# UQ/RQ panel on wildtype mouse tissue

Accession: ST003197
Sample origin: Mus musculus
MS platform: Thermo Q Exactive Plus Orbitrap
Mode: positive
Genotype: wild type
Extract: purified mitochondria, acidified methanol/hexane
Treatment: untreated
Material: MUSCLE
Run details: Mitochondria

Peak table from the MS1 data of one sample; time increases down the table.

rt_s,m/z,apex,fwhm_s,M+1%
475,652.635,1.3e4,31,-
476,911.714,3.9e4,14,-
476,937.721,2.6e4,14,-
476,667.643,2.2e4,17,-
476,924.762,2.1e4,6,-
476,641.592,2.0e4,47,-
476,677.481,1.6e4,10,-
476,934.698,1.4e4,18,-
476,943.718,1.4e4,15,71
476,858.665,1.3e4,16,-
476,730.563,1.9e4,9,-
476,841.666,1.5e4,10,-
478,645.515,1.8e4,4,-
478,767.537,1.5e4,6,-
478,605.410,1.5e4,4,-
479,731.489,2.4e4,20,-
480,710.511,1.8e4,22,-
480,793.607,1.7e4,9,-
480,689.523,1.3e4,5,-
480,915.700,1.3e4,5,-
480,649.443,1.6e4,5,-
480,746.566,1.2e4,2,-
481,880.626,1.9e4,1,-
481,605.422,1.5e4,2,-
481,648.478,1.4e4,5,-
481,935.709,2.4e4,20,76
481,886.712,1.6e4,8,-
481,933.701,1.6e4,1,-
481,899.750,1.6e4,3,-
481,938.718,1.4e4,1,-
481,892.693,1.4e4,4,-
481,655.382,1.4e4,3,-
481,872.742,1.2e4,1,-
481,905.636,1.2e4,3,-
481,885.697,2.7e4,46,-
481,639.617,2.1e4,3,-
481,811.560,1.3e4,1,-
481,738.539,1.3e4,16,-
481,881.621,1.3e4,3,-
481,835.578,1.6e4,9,-
481,706.509,1.3e4,39,-
481,733.545,1.3e4,10,-
482,924.763,1.6e4,1,-
482,878.829,2.1e4,17,-
482,907.672,1.8e4,3,65
482,611.620,2.6e4,86,-
482,880.628,1.6e4,2,-
482,605.416,1.5e4,1,-
482,945.723,1.3e4,3,-
482,910.698,2.0e4,5,-
482,710.505,1.7e4,5,-
482,836.582,1.6e4,9,-
482,693.469,1.4e4,3,-
482,870.717,2.5e4,5,-
482,872.727,2.0e4,4,-
482,649.437,1.6e4,2,-
482,811.564,1.4e4,11,-
482,943.706,1.3e4,2,-
483,934.892,1.4e4,2,-
484,883.667,1.6e4,1,-
484,721.500,1.3e4,11,-
484,867.687,3.6e4,36,64
484,751.527,2.4e4,28,-
484,632.649,2.3e4,11,-
484,912.713,2.2e4,4,-
484,841.676,1.6e4,1,-
484,874.787,1.3e4,5,-
484,938.731,1.2e4,4,-
484,704.520,1.8e4,11,-
485,920.712,3.7e4,30,-
485,870.709,3.1e4,8,-
485,924.759,2.9e4,11,-
485,883.674,2.9e4,11,81
485,891.681,2.9e4,4,-
485,933.696,2.4e4,3,-
485,910.704,2.4e4,2,-
485,943.710,2.0e4,3,78
485,918.700,2.0e4,12,-
485,915.691,1.8e4,1,-
485,941.714,1.8e4,2,-
485,872.730,1.7e4,3,-
485,945.724,1.7e4,1,-
485,601.465,1.7e4,3,-
485,677.484,1.6e4,8,-
485,940.733,1.5e4,3,-
485,939.725,1.4e4,3,-
485,791.561,1.4e4,5,-
485,706.781,1.3e4,12,-
485,865.663,1.3e4,7,81
485,927.706,1.2e4,3,-
485,947.730,1.2e4,1,-
485,793.604,1.7e4,4,-
485,748.562,1.7e4,1,-
485,762.559,1.7e4,19,-
485,817.449,2.5e4,6,-
485,909.681,3.8e4,10,-
485,935.709,2.2e4,4,-
485,639.618,2.0e4,2,-
485,892.686,1.5e4,3,-
485,908.681,1.5e4,2,-
485,605.421,1.4e4,4,-
485,693.474,1.4e4,1,-
485,767.530,2.0e4,36,-
485,764.559,1.2e4,43,-
486,932.877,1.4e4,1,-
486,815.648,1.2e4,2,-
486,730.562,2.0e4,4,-
486,788.613,1.8e4,4,-
486,941.725,1.3e4,2,-
486,775.580,1.3e4,12,-
486,661.503,2.1e4,11,-
486,907.848,1.3e4,7,-
486,857.655,1.3e4,3,-
487,910.688,1.8e4,5,-
487,619.436,1.6e4,5,-
487,791.551,1.5e4,4,-
487,744.578,1.5e4,2,-
487,886.706,1.7e4,13,-
487,879.605,2.2e4,2,-
487,732.557,2.1e4,8,-
487,793.605,1.8e4,1,-
487,939.714,1.6e4,1,-
487,673.536,1.4e4,2,-
487,938.730,1.3e4,3,-
487,610.616,4.9e4,69,-
487,793.583,1.5e4,1,-
487,899.747,1.4e4,3,-
487,943.721,1.3e4,1,-
487,748.551,1.8e4,6,-
487,648.473,1.4e4,3,-
487,601.475,1.9e4,3,-
487,933.689,1.5e4,3,-
488,689.529,1.5e4,3,-
488,843.690,1.2e4,1,-
488,925.755,1.8e4,2,-
488,746.560,1.4e4,7,-
488,819.835,1.2e4,11,-
488,913.705,1.8e4,3,-
488,861.602,1.3e4,2,-
488,727.469,1.9e4,2,41
488,841.667,1.4e4,5,-
488,763.550,1.2e4,4,-
489,832.642,1.4e4,3,-
489,886.697,1.2e4,3,-
489,810.555,2.1e4,2,-
489,907.654,2.0e4,2,-
489,748.558,2.0e4,1,-
489,793.595,1.9e4,1,-
489,925.764,1.9e4,1,57
489,915.698,1.2e4,6,-
489,644.497,4.2e4,159,-
489,605.418,1.7e4,6,-
489,892.690,1.4e4,8,-
489,887.709,1.2e4,1,-
489,731.489,2.5e4,10,-
489,823.795,2.2e4,11,52
489,706.506,1.5e4,5,-
489,879.809,1.2e4,19,-
489,907.874,2.2e4,3,-
489,818.835,2.0e4,10,-
489,925.752,1.6e4,2,-
489,863.618,1.4e4,2,-
490,788.603,1.6e4,1,-
490,793.602,2.0e4,2,-
490,629.502,1.5e4,4,-
490,746.564,1.4e4,4,-
490,689.534,1.4e4,2,-
490,707.491,1.2e4,5,-
490,751.523,2.1e4,5,-
490,738.544,1.5e4,2,-
490,639.618,1.5e4,1,-
490,774.591,1.4e4,19,-
490,904.856,1.6e4,3,-
490,832.630,1.3e4,2,-
491,693.479,1.9e4,2,-
491,689.523,1.7e4,3,-
491,817.450,2.6e4,4,22
491,687.414,1.2e4,1,-
491,639.605,1.8e4,1,-
491,933.709,1.3e4,2,-
491,943.715,1.3e4,5,-
491,928.187,2.0e4,5,-
491,910.683,1.9e4,1,-
491,918.708,1.6e4,3,-
492,879.617,2.2e4,3,-
492,753.509,1.9e4,1,-
492,633.458,1.3e4,4,-
492,854.579,1.3e4,1,-
492,674.504,1.3e4,5,-
492,907.878,2.2e4,5,-
492,731.488,2.1e4,11,-
492,719.545,1.6e4,2,-
492,811.570,1.3e4,3,-
492,937.712,2.2e4,6,-
492,647.468,1.6e4,2,-
492,865.665,1.6e4,9,60
492,617.468,1.6e4,2,-
493,922.733,3.6e4,14,-
493,927.187,2.8e4,9,79
493,917.702,2.7e4,14,-
